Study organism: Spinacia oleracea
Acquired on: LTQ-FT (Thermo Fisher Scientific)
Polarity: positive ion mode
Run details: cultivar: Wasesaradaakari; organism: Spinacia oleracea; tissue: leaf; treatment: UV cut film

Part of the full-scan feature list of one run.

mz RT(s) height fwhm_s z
368.581 2584 8.4e3 18 -
1214.824 2586 1.2e4 27 1
236.184 2587 2.4e4 19 -
691.083 2587 2.2e4 32 -
614.298 2587 2.1e4 20 -
552.869 2587 1.7e4 12 -
502.610 2587 1.3e4 27 -
460.723 2587 1.2e4 32 -
425.285 2587 1.1e4 27 -
614.308 2589 1.6e4 8 -
552.878 2589 1.4e4 8 -
425.296 2589 1.0e4 8 -
460.735 2589 8.9e3 7 -
1039.677 2590 2.2e4 13 1
480.309 2590 1.8e4 15 1
1382.119 2590 1.2e4 7 -
1251.891 2590 1.1e4 18 1
1002.608 2592 2.3e4 17 1
691.043 2595 2.0e4 10 -
614.262 2595 1.9e4 10 -
552.837 2595 1.7e4 6 -
381.036 2595 1.3e4 29 -
460.703 2595 9.9e3 10 -
308.001 2597 2.5e4 16 -
425.269 2599 1.1e4 8 -
812.418 2599 1.1e4 27 -
309.998 2600 1.8e4 30 -
502.588 2600 1.2e4 15 -
921.397 2600 1.2e4 18 -
541.282 2605 2.9e4 84 -
552.873 2605 1.1e4 11 -
691.079 2607 1.7e4 14 -
614.295 2609 1.7e4 10 -
552.866 2609 1.4e4 14 -
789.802 2609 1.4e4 11 -
673.482 2609 1.2e4 40 -
425.285 2609 9.8e3 14 -
394.908 2609 9.6e3 12 -
1105.708 2609 9.4e3 12 -
236.184 2614 2.5e4 25 1
350.117 2616 2.8e4 185 -
394.894 2618 1.2e4 31 -
614.265 2619 1.9e4 11 -
394.890 2619 1.3e4 20 -
502.584 2619 1.2e4 9 -
425.265 2619 1.2e4 23 -
460.703 2619 1.2e4 21 -
368.562 2619 8.0e3 30 -
308.001 2621 2.0e4 27 -
614.255 2621 1.7e4 32 -
691.060 2623 1.9e4 27 -
789.779 2623 1.3e4 25 -
812.421 2625 9.9e3 54 -
425.269 2627 1.2e4 43 -
552.832 2628 1.6e4 32 -
752.524 2628 1.1e4 108 -
394.886 2628 1.1e4 21 -
460.696 2628 1.1e4 30 -
425.259 2628 9.6e3 31 -
552.849 2630 1.6e4 27 -
1382.068 2630 1.1e4 20 -
541.616 2630 9.3e3 42 -
691.048 2632 1.9e4 23 -
460.714 2632 8.4e3 16 -
236.184 2634 2.2e4 18 -
811.920 2636 2.8e4 112 -
309.998 2636 1.9e4 22 -
691.030 2636 1.6e4 20 -
770.571 2636 1.2e4 241 -
614.289 2639 2.2e4 11 -
552.859 2639 1.7e4 20 -
502.601 2639 1.5e4 11 -
425.279 2639 1.4e4 11 -
1105.689 2639 1.2e4 18 -
1382.093 2639 1.1e4 27 -
368.576 2639 1.0e4 9 -
382.030 2639 8.0e3 89 -
308.001 2641 2.1e4 18 -
394.893 2641 1.2e4 22 -
551.855 2641 1.2e4 124 -
517.338 2641 1.1e4 11 -
460.705 2641 1.0e4 26 -
236.184 2643 2.5e4 37 -
552.869 2643 1.5e4 11 -
789.801 2643 1.3e4 11 -
691.054 2645 2.1e4 20 -
736.493 2645 1.9e4 73 1
425.272 2645 9.9e3 22 -
541.617 2645 9.1e3 18 -
614.274 2646 1.9e4 11 -
552.849 2646 1.6e4 7 -
502.592 2646 1.1e4 7 -
368.565 2646 8.5e3 22 -
552.839 2648 1.3e4 15 -
691.041 2648 1.2e4 7 -
614.262 2648 1.0e4 15 -
309.998 2652 1.7e4 7 -
614.252 2656 1.3e4 11 -
921.360 2656 9.6e3 13 -
394.896 2657 1.1e4 24 -
